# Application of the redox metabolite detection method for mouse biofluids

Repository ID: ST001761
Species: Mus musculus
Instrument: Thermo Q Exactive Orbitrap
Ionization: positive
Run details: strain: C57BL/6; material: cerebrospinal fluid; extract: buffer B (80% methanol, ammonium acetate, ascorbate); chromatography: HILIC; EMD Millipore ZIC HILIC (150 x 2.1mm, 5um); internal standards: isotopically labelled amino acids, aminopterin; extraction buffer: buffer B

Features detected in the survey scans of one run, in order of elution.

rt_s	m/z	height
473	251.070	1.9e4
473	398.982	1.9e4
473	201.087	1.8e4
473	205.137	1.6e4
475	715.062	6.1e4
475	340.046	4.6e4
475	137.034	4.2e4
475	446.053	3.2e4
475	166.071	2.8e4
475	182.033	2.6e4
475	215.164	2.4e4
475	120.089	1.8e4
476	443.000	4.4e4
476	709.071	3.3e4
476	156.984	3.0e4
476	210.017	2.6e4
476	87.044	1.8e4
478	713.065	7.6e4
478	711.069	6.2e4
478	154.056	3.2e4
478	374.069	3.0e4
478	307.095	2.4e4
478	404.235	2.2e4
478	223.096	2.0e4
478	686.200	2.0e4
478	88.112	1.8e4
478	217.154	1.7e4
479	633.069	2.9e4
479	499.055	2.9e4
479	189.148	2.5e4
479	144.102	2.1e4
479	151.075	2.1e4
480	355.001	6.3e4
480	210.023	6.3e4
480	281.067	4.0e4
480	447.065	3.9e4
480	326.034	3.0e4
480	217.082	2.0e4
480	179.040	1.9e4
480	329.038	1.8e4
